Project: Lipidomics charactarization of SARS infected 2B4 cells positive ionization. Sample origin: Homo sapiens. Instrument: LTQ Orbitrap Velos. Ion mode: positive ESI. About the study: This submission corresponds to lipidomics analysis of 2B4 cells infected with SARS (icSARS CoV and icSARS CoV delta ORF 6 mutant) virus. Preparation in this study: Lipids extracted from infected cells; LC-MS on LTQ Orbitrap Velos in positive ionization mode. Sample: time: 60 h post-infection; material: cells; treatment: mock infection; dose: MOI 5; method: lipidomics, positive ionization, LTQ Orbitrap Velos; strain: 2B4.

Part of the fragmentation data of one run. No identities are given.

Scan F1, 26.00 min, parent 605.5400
135.054 10
136.029 4
137.061 4
149.063 7
150.064 4
151.101 6
152.079 3
153.068 3
163.087 5
164.079 3
165.107 5
166.079 3
177.130 3
247.212 21
248.210 19
249.262 6
265.207 100
266.216 98
267.203 27
321.256 21
322.258 28
323.244 10
529.508 3
530.515 22
531.512 17
548.503 5
549.491 6
587.456 6

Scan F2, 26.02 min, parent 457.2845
215.063 1
216.007 1
253.119 2
254.142 3
270.259 3
271.099 14
272.084 18
288.277 1
289.293 1
298.356 2
309.134 2
310.163 2
327.254 11
328.145 19
345.142 7
351.270 1
355.275 2
357.206 3
383.413 7
384.277 9
397.305 3
401.205 100
402.274 2
419.251 1
421.303 4
438.673 3
439.330 9
440.339 4

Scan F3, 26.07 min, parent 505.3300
391.214 1
392.209 4
393.202 6
404.237 1
405.248 2
447.307 5
448.295 49
449.285 100
461.335 2
469.270 15
487.394 2

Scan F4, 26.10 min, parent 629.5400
203.147 3
204.161 2
269.228 5
270.219 6
271.217 2
287.211 1
288.231 1
339.377 1
340.318 2
341.332 69
342.303 100
343.294 37
344.248 3
345.269 1
347.286 1
395.341 1
396.327 2
397.318 1
594.276 1
611.623 1
612.352 1

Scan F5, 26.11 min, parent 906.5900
184.155 5
282.982 7
596.412 4
598.109 5
621.455 8
622.413 6
624.655 5
627.584 7
646.603 18
650.596 8
651.754 6
666.521 5
667.614 6
710.699 5
721.715 5
763.706 8
780.474 4
808.574 5
846.736 17
848.129 4
850.650 4
862.685 6
870.739 10
874.599 6
877.685 11
888.614 100
889.718 34
906.603 45

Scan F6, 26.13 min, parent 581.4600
237.086 1
270.268 100
271.259 34
281.120 2
337.191 7
338.187 3
371.031 4
524.544 1
525.324 7
562.480 18
563.468 17

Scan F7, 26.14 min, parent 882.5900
183.991 10
283.043 7
287.089 3
508.453 5
522.523 6
570.395 4
571.455 11
572.436 4
577.546 6
603.580 5
622.512 15
623.572 5
626.459 3
627.600 4
658.598 6
669.638 4
687.583 7
697.507 4
741.579 3
764.564 4
784.711 3
811.618 4
826.688 3
846.518 10
847.515 6
854.630 23
864.560 100
865.575 12

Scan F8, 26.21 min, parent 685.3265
184.059 2
309.294 2
385.367 1
429.103 2
430.095 4
459.389 1
549.924 1
550.607 5
551.464 14
611.380 1
612.505 1
622.327 9
625.600 2
629.397 4
649.434 1
650.380 2
655.483 2
666.849 2
667.700 19
668.372 100
669.127 3

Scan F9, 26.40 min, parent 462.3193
181.086 6
222.146 6
225.118 34
233.068 12
286.137 6
288.303 4
289.177 100
298.278 5
308.377 4
311.327 5
312.264 16
333.129 38
345.189 5
354.248 12
388.394 14
389.204 55
405.202 7
406.224 38
424.286 47
426.276 11
427.278 13
434.412 3
443.511 7
444.339 41
445.267 90
447.279 46
448.370 7
453.208 4

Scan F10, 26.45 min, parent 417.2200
105.034 1
119.085 5
120.089 3
181.035 1
199.044 1
211.051 18
305.093 46
361.086 1
361.107 1
361.156 100
361.227 1
417.217 71

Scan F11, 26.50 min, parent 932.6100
286.935 58
288.065 6
485.334 5
564.555 6
603.472 7
627.619 54
635.422 7
650.514 6
652.633 7
658.634 9
668.571 6
672.621 12
691.484 5
704.733 5
729.528 9
747.446 5
785.480 12
814.219 5
839.826 6
841.535 6
858.574 5
876.576 12
896.600 12
897.791 12
903.563 31
904.871 13
914.667 100
924.289 6

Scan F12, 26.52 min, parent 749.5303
184.021 58
184.986 11
311.227 2
313.230 3
339.314 3
341.356 3
364.408 4
365.336 2
374.343 3
389.257 2
391.340 3
392.342 11
563.501 5
564.539 28
577.579 14
590.895 5
606.575 2
608.718 2
651.599 13
689.296 2
693.239 3
694.370 2
703.335 2
713.530 6
714.592 2
719.478 18
731.517 100
732.206 12

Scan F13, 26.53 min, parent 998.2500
339.971 7
341.075 2
342.029 3
594.325 1
596.264 2
622.226 58
623.222 31
624.224 100
625.210 1
640.227 8
641.312 5
642.206 14
981.105 14

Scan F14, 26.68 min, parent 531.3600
325.164 1
419.231 1
457.349 10
473.369 2
474.348 13
475.317 16
513.354 100
514.080 5

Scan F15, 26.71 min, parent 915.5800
259.295 2
295.320 1
296.234 2
297.287 1
341.414 2
342.367 2
343.362 2
369.313 8
370.386 14
371.379 5
563.302 1
565.374 2
640.539 1
653.650 20
654.698 26
655.602 100
656.646 2
673.649 2
719.562 2
794.618 2
859.621 3
871.841 1
879.682 3
880.788 2
886.727 4
897.695 27
898.745 2
907.223 1

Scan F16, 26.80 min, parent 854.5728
184.019 33
185.049 2
203.065 2
259.103 17
377.221 3
463.335 2
526.286 9
544.354 100
545.351 5
577.480 3
578.755 2
579.562 5
597.276 2
627.642 3
628.620 7
655.607 25
669.652 8
713.634 3
794.583 4
795.594 2
796.697 3
799.505 2
818.636 7
819.612 5
835.591 7
836.617 45
837.598 15
854.566 4

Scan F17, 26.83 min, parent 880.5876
183.965 21
283.049 6
341.330 5
542.443 4
544.442 17
552.385 7
570.416 79
579.585 5
605.729 7
621.486 9
625.477 7
639.592 4
695.681 8
739.596 9
740.699 7
741.610 6
752.414 5
782.757 5
791.906 7
793.437 16
802.435 5
818.801 5
844.499 9
845.701 5
851.668 5
862.613 100
863.472 16
872.557 7

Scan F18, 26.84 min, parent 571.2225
197.139 18
339.971 11
514.401 2
515.362 6
552.626 3
554.128 100
562.864 2

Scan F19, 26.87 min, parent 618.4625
184.098 9
247.201 8
261.203 12
265.182 37
266.177 9
279.216 45
280.203 7
321.227 14
328.285 8
329.342 7
335.265 18
336.330 9
341.263 21
342.269 35
343.264 29
344.398 6
363.122 12
476.392 8
489.307 7
531.339 54
543.541 16
544.565 14
545.443 7
562.459 11
583.438 11
599.585 9
600.465 100
601.395 41

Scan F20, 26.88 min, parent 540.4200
195.119 2
270.223 75
271.208 24
272.222 4
281.099 7
288.219 12
289.235 4
295.105 4
296.123 4
297.116 3
298.274 2
316.247 7
340.256 9
344.225 5
345.228 3
356.250 2
357.188 3
358.183 8
397.389 2
413.311 2
414.357 5
484.316 14
494.414 2
496.444 3
521.449 60
522.403 80
523.378 13
540.413 100

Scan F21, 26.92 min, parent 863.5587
183.999 4
510.431 24
511.419 38
539.398 5
579.341 4
581.358 3
583.405 3
603.518 36
604.508 2
623.377 2
648.560 4
649.455 6
650.536 3
651.533 5
652.603 23
677.637 9
678.587 100
765.614 3
776.541 3
803.797 3
807.652 2
817.455 4
819.713 10
827.701 9
834.656 7
845.649 61
846.612 7
852.505 2

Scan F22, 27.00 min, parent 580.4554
237.123 1
266.295 1
270.252 100
271.285 4
281.135 2
293.205 1
337.202 9
398.256 1
524.474 2
547.496 3
562.478 29
563.465 2

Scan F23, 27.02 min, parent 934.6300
283.051 9
286.847 4
600.217 4
605.579 4
629.686 6
652.512 12
654.737 3
657.271 3
673.536 11
674.587 100
676.621 8
689.432 4
693.757 6
709.785 3
722.934 3
738.574 3
749.498 8
793.648 4
805.631 7
831.516 3
878.639 8
888.700 5
898.645 10
900.404 4
905.725 4
909.525 3
916.662 42
917.496 6

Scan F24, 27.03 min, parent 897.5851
188.007 4
203.028 10
219.094 1
259.114 100
260.112 2
583.380 1
637.515 6
639.437 11
679.432 5
841.523 2
879.654 2

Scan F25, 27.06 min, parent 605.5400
135.068 10
149.064 10
151.085 8
163.109 7
165.126 7
246.170 7
247.213 22
248.200 10
249.207 10
263.212 13
264.206 14
265.213 100
266.209 41
267.218 39
268.203 9
314.262 6
319.228 15
320.255 21
321.243 25
322.237 13
323.227 6
341.285 31
342.288 43
343.309 19
530.525 15
531.523 20
549.429 16
587.452 16

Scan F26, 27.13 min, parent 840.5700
184.018 2
203.059 1
259.122 14
583.388 1
627.543 1
629.595 1
653.600 12
654.624 19
655.575 100
656.324 4
741.631 1
785.505 1
804.492 1
822.607 8

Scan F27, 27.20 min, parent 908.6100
280.989 9
282.968 18
287.098 7
623.581 8
626.426 11
627.564 7
628.685 17
630.589 10
647.592 12
648.584 100
649.421 10
650.645 47
666.589 6
683.772 10
712.583 25
748.546 9
767.841 9
774.695 10
784.762 6
822.674 8
836.633 11
849.500 7
852.557 14
872.856 14
879.705 60
880.986 11
890.660 60
891.626 18

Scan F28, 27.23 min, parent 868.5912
183.996 14
417.395 2
454.398 15
497.174 3
508.440 8
544.366 3
564.140 4
582.407 2
584.287 3
600.358 4
627.498 3
628.641 5
669.551 2
683.600 12
685.241 2
688.516 2
725.392 3
730.634 2
770.602 7
781.504 5
808.686 3
809.523 9
832.552 11
833.525 4
839.621 2
850.585 100
851.659 7
859.724 2

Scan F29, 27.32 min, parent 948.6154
286.297 12
341.280 8
342.189 5
561.436 5
564.409 7
577.672 6
628.286 5
629.628 47
636.621 12
642.473 11
653.516 7
665.582 8
687.661 6
688.614 14
706.632 6
745.527 8
763.578 20
801.491 11
809.778 5
827.666 6
892.521 6
902.603 12
905.826 12
912.636 19
913.650 13
927.908 5
930.703 100
931.760 54

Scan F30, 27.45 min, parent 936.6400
282.925 3
528.342 6
529.403 4
584.492 3
638.311 4
639.278 4
654.627 3
675.527 3
676.529 24
677.417 3
693.333 5
694.386 18
695.331 24
732.437 15
733.428 26
749.431 10
750.413 56
751.391 100
788.392 6
789.562 12
805.861 4
806.698 10
807.475 24
845.550 12
862.863 3
863.640 6
901.625 19
918.632 3
